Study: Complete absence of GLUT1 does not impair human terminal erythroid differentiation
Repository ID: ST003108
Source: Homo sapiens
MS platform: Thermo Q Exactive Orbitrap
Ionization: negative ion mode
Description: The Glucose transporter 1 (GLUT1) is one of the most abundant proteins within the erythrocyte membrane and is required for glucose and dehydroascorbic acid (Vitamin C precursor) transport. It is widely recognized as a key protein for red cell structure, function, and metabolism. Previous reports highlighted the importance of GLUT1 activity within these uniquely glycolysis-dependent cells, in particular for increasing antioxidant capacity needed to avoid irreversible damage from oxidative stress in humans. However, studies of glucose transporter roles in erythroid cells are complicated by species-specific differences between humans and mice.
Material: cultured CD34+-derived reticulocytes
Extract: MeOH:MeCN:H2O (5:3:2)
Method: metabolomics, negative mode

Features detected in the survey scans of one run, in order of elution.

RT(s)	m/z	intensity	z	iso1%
223	202.0461	1.8e4	-	-
223	158.9489	1.8e4	-	-
223	192.9256	1.7e4	-	-
223	826.5577	1.5e4	-	-
223	231.1232	1.4e4	-	-
223	140.0339	1.3e4	-	-
223	537.3850	1.2e4	-	-
223	199.0715	9.8e3	-	-
224	840.5743	5.2e4	1	47
224	818.5906	4.1e4	1	50
224	816.5754	3.3e4	1	42
224	438.2987	2.4e4	-	-
224	464.3142	2.3e4	-	-
224	796.5128	2.2e4	-	-
224	762.5631	2.0e4	-	-
224	862.5601	1.9e4	-	-
224	159.0399	1.7e4	-	-
224	774.5304	1.7e4	-	-
224	784.5125	1.6e4	-	-
224	838.5962	1.4e4	-	-
224	273.0978	1.0e4	-	-
224	152.9850	4.6e4	-	-
224	470.1512	4.0e4	-	-
224	201.0760	3.9e4	-	-
224	341.1086	3.8e4	-	-
224	187.0602	3.4e4	-	-
224	175.0421	3.3e4	-	-
224	868.4868	2.8e4	-	-
224	379.0823	2.8e4	-	-
224	846.6211	2.1e4	-	-
224	229.0711	1.9e4	-	-
224	848.4833	1.8e4	-	-
224	114.0546	1.7e4	-	-
224	508.3405	1.6e4	-	-
224	243.1233	1.6e4	-	-
224	308.0986	1.6e4	-	-
224	233.1541	1.4e4	-	-
224	144.0441	1.3e4	-	-
224	884.4615	1.3e4	-	-
225	832.5112	6.1e4	1	51
225	85.0279	5.0e4	-	-
225	240.0580	4.2e4	-	-
225	92.9997	4.0e4	-	-
225	315.8934	4.0e4	-	-
225	253.2169	3.6e4	-	-
225	297.0468	3.5e4	-	-
225	170.0448	3.3e4	-	-
225	142.0496	3.2e4	-	-
225	98.0231	3.1e4	-	-
225	173.0444	3.0e4	-	-
225	161.0263	3.0e4	-	-
225	201.1123	3.0e4	-	-
225	101.0228	2.8e4	-	-
225	128.9581	2.7e4	-	-
225	225.0245	2.4e4	-	-
225	540.3304	2.2e4	-	-
225	179.0371	2.2e4	-	-
225	101.0592	2.1e4	-	-
225	269.2120	2.1e4	-	-
225	185.0809	2.1e4	-	-
225	130.0495	1.8e4	-	-
225	189.0758	1.7e4	-	-
225	175.0601	1.7e4	-	-
225	169.0647	1.7e4	-	-
225	87.0435	1.7e4	-	-
225	151.0387	1.6e4	-	-
225	199.0966	1.5e4	-	-
225	155.0449	1.5e4	-	-
225	203.0552	1.5e4	-	-
225	177.0577	1.4e4	-	-
225	110.0232	1.3e4	-	-
225	217.1075	1.3e4	-	-
225	83.0486	9.5e3	-	-
225	111.0185	5.3e4	-	-
225	234.9753	5.3e4	-	-
225	286.9110	5.2e4	-	-
225	743.1392	4.7e4	1	68
225	183.0440	4.6e4	-	-
225	165.0181	4.6e4	-	-
225	161.0443	4.5e4	-	-
225	88.0388	4.5e4	-	-
225	176.8940	4.4e4	-	-
225	131.0335	4.4e4	-	-
225	130.0859	4.3e4	-	-
225	115.0749	4.2e4	-	-
225	115.0386	4.0e4	-	-
225	199.1694	3.9e4	-	-
225	144.9221	3.7e4	-	-
225	166.0392	3.6e4	-	-
225	121.9425	3.6e4	-	-
225	174.8861	3.2e4	-	-
225	224.0268	3.1e4	-	-
225	142.9739	3.1e4	-	-
225	201.9052	2.9e4	-	-
225	104.9523	2.8e4	-	-
225	185.0597	2.8e4	-	-
225	190.0136	2.8e4	-	-
225	461.1158	2.7e4	-	-
225	314.0777	2.5e4	-	-
225	95.0235	2.2e4	-	-
